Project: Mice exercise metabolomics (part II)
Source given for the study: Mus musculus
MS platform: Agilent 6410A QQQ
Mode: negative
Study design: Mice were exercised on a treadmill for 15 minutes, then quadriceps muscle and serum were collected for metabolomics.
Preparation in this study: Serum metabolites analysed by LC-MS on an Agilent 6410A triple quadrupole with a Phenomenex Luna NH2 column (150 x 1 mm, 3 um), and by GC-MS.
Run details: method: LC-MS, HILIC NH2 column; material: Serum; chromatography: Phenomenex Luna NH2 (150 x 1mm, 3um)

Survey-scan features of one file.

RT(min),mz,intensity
2.49,493.247,9.1e2
2.49,433.216,8.9e2
2.49,209.074,7.8e2
2.49,603.961,7.3e2
2.49,507.262,7.3e2
2.49,605.276,7.1e2
2.49,379.177,7.0e2
2.51,443.182,1.5e3
2.51,481.224,1.5e3
2.51,225.160,1.1e3
2.51,345.157,9.3e2
2.51,557.261,9.0e2
2.51,695.325,8.3e2
2.51,185.154,8.0e2
2.51,521.258,7.9e2
2.51,475.239,7.8e2
2.51,631.291,7.6e2
2.52,136.892,9.9e2
2.52,565.274,8.3e2
2.54,794.952,8.9e2
2.56,195.811,1.4e3
2.57,194.906,1.6e3
2.57,130.993,1.2e3
2.57,173.958,9.6e2
2.57,766.545,9.0e2
2.57,94.981,7.8e2
2.57,774.547,7.7e2
2.59,419.012,1.1e3
2.59,762.508,1.0e3
2.59,746.514,1.0e3
2.61,388.814,7.8e2
2.61,417.324,7.8e2
2.61,198.958,7.1e2
2.61,253.218,6.9e2
2.62,197.808,1.3e3
2.62,194.938,1.3e3
2.62,487.293,1.1e3
2.62,257.819,7.1e2
2.64,284.271,1.4e3
2.64,241.217,1.3e3
2.64,230.986,1.2e3
2.64,281.248,1.2e3
2.64,230.917,1.2e3
2.66,280.985,1.1e3
2.66,174.957,1.1e3
2.67,258.922,1.5e3
2.67,209.068,1.3e3
2.67,263.057,1.2e3
2.67,530.969,8.8e2
2.67,199.804,7.0e2
2.69,494.968,1.2e3
2.69,208.935,1.2e3
2.69,285.049,8.3e2
2.69,344.988,7.3e2
2.71,330.976,1.0e3
2.72,544.969,1.2e3
2.72,444.975,1.1e3
2.72,287.108,7.5e2
2.76,494.974,1.2e3
2.76,92.938,1.1e3
2.76,156.958,7.1e2
2.77,136.945,1.7e3
2.77,199.180,1.4e3
2.77,181.001,1.3e3
2.77,134.904,1.2e3
2.77,230.926,1.0e3
2.79,116.973,1.5e3
2.79,131.002,1.2e3
2.79,241.227,1.2e3
2.79,417.083,1.1e3
2.79,380.981,1.0e3
2.79,394.980,9.3e2
2.79,293.188,7.8e2
2.81,487.300,1.2e3
2.82,794.951,1.3e3
2.82,265.038,1.0e3
2.84,194.937,1.4e3
2.84,232.923,1.1e3
2.84,195.811,9.4e2
2.86,744.950,1.2e3
2.86,174.956,1.1e3
2.87,230.918,1.2e3
2.87,444.973,1.1e3
2.87,173.960,1.1e3
2.87,744.958,1.0e3
2.87,330.918,9.2e2
2.87,254.963,7.2e2
2.89,219.845,8.7e2
2.91,136.938,1.6e3
2.91,694.957,1.5e3
2.94,155.949,7.3e2
2.94,257.928,7.1e2
2.96,644.960,1.5e3
2.96,265.033,1.2e3
2.96,705.994,1.2e3
2.96,155.000,7.2e2
2.97,344.986,7.3e2
2.99,330.978,1.3e3
2.99,134.897,1.3e3
2.99,280.987,1.3e3
